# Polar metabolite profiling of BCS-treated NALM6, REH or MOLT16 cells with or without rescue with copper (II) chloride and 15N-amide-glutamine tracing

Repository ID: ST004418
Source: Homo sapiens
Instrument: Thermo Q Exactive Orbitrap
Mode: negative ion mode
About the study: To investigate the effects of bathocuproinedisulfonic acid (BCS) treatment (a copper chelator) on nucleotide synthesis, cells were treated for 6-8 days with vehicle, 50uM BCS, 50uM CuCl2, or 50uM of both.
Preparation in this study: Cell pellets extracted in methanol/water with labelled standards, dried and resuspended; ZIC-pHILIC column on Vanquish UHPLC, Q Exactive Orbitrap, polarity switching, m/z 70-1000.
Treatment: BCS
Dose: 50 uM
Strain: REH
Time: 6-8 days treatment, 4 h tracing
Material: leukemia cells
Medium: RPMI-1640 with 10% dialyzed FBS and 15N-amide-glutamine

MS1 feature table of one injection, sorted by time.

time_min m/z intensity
3.49 268.047 6.3e5
3.49 152.984 4.7e5
3.49 153.989 2.8e5
3.49 179.992 1.9e5
3.49 371.110 1.7e5
3.51 396.999 1.4e6
3.51 876.865 5.1e5
3.51 857.882 4.0e5
3.51 414.938 3.4e5
3.51 145.016 2.9e5
3.51 187.949 2.3e5
3.51 179.002 2.2e5
3.51 168.993 2.0e5
3.51 169.989 1.9e5
3.51 143.960 1.8e5
3.51 427.970 1.8e5
3.51 151.041 1.7e5
3.51 171.963 1.6e5
3.51 269.031 1.4e5
3.53 427.910 1.9e5
3.54 73.030 1.1e6
3.54 426.914 9.7e5
3.54 211.074 6.9e5
3.54 398.979 5.9e5
3.54 426.899 5.0e5
3.54 430.941 3.6e5
3.54 87.045 2.2e5
3.54 213.964 2.0e5
3.54 169.009 2.0e5
3.54 414.955 1.7e5
3.54 243.180 1.6e5
3.54 125.013 1.6e5
3.54 368.985 1.6e5
3.56 382.984 5.4e5
3.56 106.997 4.1e5
3.56 111.058 3.4e5
3.56 140.973 3.2e5
3.56 83.991 2.5e5
3.56 199.961 2.5e5
3.56 154.995 2.4e5
3.56 165.021 2.2e5
3.56 341.100 2.1e5
3.56 184.896 1.8e5
3.56 380.056 1.8e5
3.56 229.036 1.6e5
3.56 242.005 1.6e5
3.56 243.052 1.4e5
3.56 267.032 1.4e5
3.58 426.968 1.2e6
3.58 367.981 3.0e5
3.58 426.891 2.0e5
3.58 150.987 1.3e6
3.58 198.978 1.1e6
3.58 366.989 6.7e5
3.58 87.009 6.4e5
3.58 115.005 4.5e5
3.58 220.020 4.3e5
3.58 71.014 4.2e5
3.58 199.949 3.1e5
3.58 143.968 2.5e5
3.58 183.042 2.3e5
3.58 122.004 2.3e5
3.58 166.986 2.2e5
3.58 213.983 2.2e5
3.58 83.025 1.8e5
3.58 100.986 1.5e5
3.60 282.008 3.4e5
3.61 339.962 1.4e6
3.61 340.954 1.3e6
3.61 856.881 1.0e6
3.61 127.005 6.2e5
3.61 85.030 4.6e5
3.61 83.014 4.5e5
3.61 187.961 4.0e5
3.61 106.737 3.7e5
3.61 131.025 2.6e5
3.61 185.029 2.5e5
3.61 263.955 2.2e5
3.61 245.972 1.5e5
3.61 322.989 1.5e5
3.63 430.928 1.1e6
3.63 153.990 6.2e5
3.63 109.985 3.3e5
3.65 366.970 7.3e5
3.65 322.981 6.7e5
3.66 825.912 5.6e5
3.66 426.977 4.5e5
3.66 183.079 3.3e5
3.66 120.011 3.2e5
3.66 124.061 3.1e5
3.66 308.961 2.7e5
3.66 109.989 2.7e5
3.66 108.996 2.6e5
3.66 341.957 2.2e5
3.68 522.960 2.1e5
3.68 192.032 1.2e6
3.68 136.996 1.1e6
3.68 212.966 1.1e6
3.68 141.957 8.3e5
3.68 194.012 6.0e5
3.68 426.707 3.6e5
3.68 243.991 2.7e5
3.68 336.020 1.7e5
3.70 619.958 2.5e5
3.70 426.985 2.0e5
3.71 294.961 1.7e6
3.71 520.965 1.2e6
3.71 426.962 1.1e6
3.71 183.001 1.0e6
3.71 156.967 9.2e5
3.71 106.997 8.8e5
3.71 108.977 4.8e5
3.71 165.994 4.4e5
3.71 95.014 3.9e5
3.71 845.896 3.5e5
3.71 111.988 3.2e5
3.73 113.962 6.7e5
3.73 258.087 4.2e5
3.73 259.966 1.9e5
3.75 257.956 2.8e5
3.75 394.760 1.2e6
3.75 190.971 8.7e5
3.75 394.916 4.1e5
3.75 261.990 4.0e5
3.75 427.175 4.0e5
3.75 84.976 3.9e5
3.75 340.963 3.8e5
3.75 275.014 3.6e5
3.75 364.992 3.5e5
3.75 244.008 2.9e5
3.78 258.093 2.0e6
3.78 395.176 1.9e6
3.78 293.969 1.7e6
3.78 94.996 1.3e6
3.78 154.998 7.8e5
3.78 339.084 4.7e5
3.78 293.953 3.6e5
3.78 274.001 3.6e5
3.78 233.987 2.6e5
3.80 394.753 1.6e6
3.80 230.947 1.5e6
3.80 149.999 1.4e6
3.80 367.007 1.4e6
3.80 290.958 9.7e5
3.80 122.009 8.5e5
3.80 138.982 7.2e5
3.80 302.015 5.5e5
3.80 191.021 5.3e5
3.80 126.991 4.8e5
3.80 176.985 4.7e5
3.80 323.983 4.5e5
3.82 291.957 1.9e6
3.83 106.997 1.8e6
3.83 395.008 1.6e6
3.83 92.014 1.1e6
3.83 307.003 9.5e5
3.83 168.014 8.4e5
3.83 194.012 7.8e5
3.83 144.960 6.3e5
3.85 226.009 2.3e6
3.85 416.948 1.3e6
3.85 257.935 6.4e5
3.85 307.127 6.2e5
3.85 309.994 6.2e5
3.85 310.978 4.7e5
3.87 153.990 1.5e6
3.87 618.956 1.1e6
3.87 257.952 1.1e6
3.87 198.987 7.9e5
3.87 258.029 6.1e5
3.87 231.956 5.9e5
3.87 291.950 4.9e5
3.87 394.878 4.3e5
3.90 87.996 1.3e6
3.90 336.020 8.2e5
3.90 189.980 8.0e5
3.90 258.016 6.9e5
3.90 155.964 6.6e5
3.90 259.966 4.8e5
3.92 395.168 2.1e6
3.92 185.962 1.7e6
3.92 261.959 1.2e6
3.92 259.872 5.7e5
3.95 215.988 1.3e6
3.95 586.994 6.4e5
3.95 167.995 5.4e5
3.95 230.996 4.7e5
3.97 824.909 2.2e6
3.97 262.984 2.0e6
3.97 87.996 1.8e6
3.97 257.956 1.6e6
3.97 153.008 1.5e6
3.97 258.026 1.3e6
3.97 149.999 1.2e6
3.97 229.999 1.1e6
3.97 259.963 1.0e6
3.97 260.096 7.4e5
3.97 198.015 7.1e5
3.97 76.748 5.3e5
3.99 812.921 1.7e6
3.99 138.992 1.3e6
3.99 88.107 9.4e5
3.99 263.972 6.3e5
4.01 302.967 7.6e5
4.02 129.032 1.6e6
4.02 257.940 1.2e6
4.04 594.980 1.1e6
4.04 87.996 1.7e6
4.04 261.990 1.5e6
4.04 351.012 1.4e6
4.04 310.978 1.1e6
4.07 197.978 2.3e6
4.07 123.016 2.1e6
4.07 154.998 2.0e6
4.07 138.982 1.7e6
4.07 108.005 1.3e6
4.07 173.008 1.3e6
4.07 185.962 1.2e6
4.07 257.944 8.9e5
4.07 274.001 6.1e5
4.09 257.935 1.0e6
4.09 258.190 3.1e5
4.09 247.978 8.4e5
4.12 139.031 1.1e6
4.12 259.095 1.1e6
4.12 227.012 9.6e5
4.12 261.959 8.7e5
4.12 520.964 7.8e5
4.12 151.995 7.8e5
4.12 396.179 7.1e5
4.13 307.000 1.3e6
4.14 138.993 2.2e6
4.14 155.978 2.0e6
4.14 153.990 1.8e6
4.14 229.999 1.6e6
4.14 258.012 1.1e6
4.16 138.970 2.2e6
4.16 175.983 1.6e6
4.16 367.007 9.7e5
4.16 395.023 9.4e5
4.18 306.845 1.2e6
4.19 395.761 6.8e5
4.21 255.234 6.1e5
4.21 586.994 4.6e5
4.21 206.991 2.1e6
4.21 229.975 1.9e6
4.21 207.983 1.8e6
4.21 128.966 1.6e6
4.21 156.003 1.6e6
4.21 202.015 1.4e6
4.21 263.972 9.7e5
4.21 422.997 9.4e5
4.23 379.007 9.1e5
4.24 258.875 1.1e6
4.26 123.017 2.2e6
4.26 184.024 1.9e6
4.26 154.998 1.6e6
4.26 380.986 1.4e6
4.26 364.992 1.1e6
4.26 259.871 9.6e5
4.26 257.940 9.0e5
4.28 259.966 1.2e6
4.28 259.964 1.2e6
4.31 258.025 1.6e6
4.31 108.005 1.5e6
4.31 257.948 1.4e6
4.31 395.023 1.1e6
4.31 76.748 9.4e5
4.33 88.106 1.6e6
4.33 176.985 1.4e6
4.33 618.956 1.3e6
4.35 394.877 7.9e5
4.35 594.980 7.7e5
4.36 154.998 2.2e6
4.36 310.978 1.3e6
4.36 259.872 1.1e6
4.38 247.978 9.5e5
4.38 380.986 2.0e6
4.38 215.988 1.8e6
4.38 138.944 1.7e6
4.38 138.970 1.7e6
4.38 257.932 9.5e5
4.40 394.916 1.4e6
4.40 255.240 4.2e5
4.40 307.127 1.4e6
4.40 230.996 1.3e6
4.40 78.906 1.2e6
4.40 244.008 1.0e6
4.42 395.941 1.4e6
4.42 396.179 8.2e5
4.43 229.975 1.8e6
4.43 263.972 1.5e6
4.43 274.001 1.4e6
4.43 141.987 1.4e6
4.43 257.935 1.4e6
4.43 76.748 9.1e5
4.45 243.991 1.2e6
4.48 140.992 2.2e6
4.48 122.995 1.6e6
4.48 258.012 1.5e6
4.48 258.016 1.5e6
4.50 306.971 2.1e6
4.50 364.992 1.3e6
4.50 594.979 1.3e6
4.52 307.001 1.6e6
4.52 260.093 1.2e6
4.52 123.058 1.9e6
4.52 178.989 1.7e6
4.52 291.957 1.1e6
4.55 168.047 2.1e6
4.55 233.978 2.0e6
4.55 153.068 1.7e6
4.55 310.978 1.6e6
4.55 123.016 1.6e6
4.55 146.009 1.1e6
4.57 302.015 1.5e6
4.57 416.948 1.4e6
4.57 394.909 1.3e6
4.57 259.870 9.7e5
4.60 155.968 1.5e6
4.60 309.994 1.4e6
4.60 176.019 1.4e6
4.60 230.996 9.8e5
4.62 175.983 2.1e6
4.62 243.991 1.7e6
4.62 429.936 1.3e6
4.62 151.995 1.2e6
4.65 202.015 1.9e6
4.65 307.130 1.6e6
4.66 395.023 1.3e6
4.67 286.972 1.8e6
4.67 139.031 1.7e6
4.67 241.975 1.6e6
4.67 147.016 1.5e6
4.67 259.096 1.5e6
4.67 257.948 1.3e6
4.69 396.177 6.7e5
4.71 246.970 1.1e6
4.72 155.978 2.1e6
4.72 94.981 2.0e6
4.72 173.008 2.0e6
4.72 138.944 1.9e6
4.72 88.106 1.8e6
4.74 233.978 1.9e6
4.74 380.986 1.7e6
4.74 394.885 1.4e6
4.74 178.989 1.1e6
4.76 364.992 1.8e6
4.77 227.012 9.8e5
4.77 236.969 9.6e5
4.81 416.948 8.2e5
4.81 229.017 2.2e6
4.81 197.007 1.7e6
4.81 306.845 1.4e6
4.84 139.031 1.7e6
4.84 307.129 1.2e6
4.86 147.016 2.0e6
4.86 258.012 1.6e6
4.86 309.993 1.4e6
4.86 260.095 1.2e6
4.88 259.095 1.5e6
4.89 88.107 2.2e6
4.89 310.978 1.7e6
4.89 140.992 1.4e6
4.91 259.964 2.1e6
4.91 178.988 1.9e6
4.91 263.972 1.5e6
4.93 586.994 1.1e6
4.93 76.748 1.6e6
4.93 257.936 1.5e6
4.93 302.015 1.5e6
4.93 230.996 1.4e6
4.95 395.015 2.0e6
4.96 198.015 2.1e6
4.98 259.873 1.2e6
4.98 286.972 1.5e6
5.00 258.021 1.3e6
5.00 394.883 1.3e6
5.03 259.965 1.3e6
5.03 255.240 4.5e5
5.03 138.944 1.9e6
5.03 243.991 1.8e6
5.06 247.978 1.9e6
5.06 307.128 1.8e6
5.06 259.966 1.7e6
5.10 306.843 1.9e6
5.13 202.015 1.5e6
5.15 201.997 2.0e6
5.15 812.921 1.9e6
5.15 229.999 1.7e6
5.18 230.996 1.7e6
5.20 138.944 1.9e6
5.20 108.005 1.9e6
5.20 78.906 1.6e6
5.22 307.128 1.8e6
5.22 231.996 1.8e6
5.22 257.939 1.3e6
5.25 305.979 2.2e6
5.25 310.978 1.8e6
5.25 292.965 1.6e6
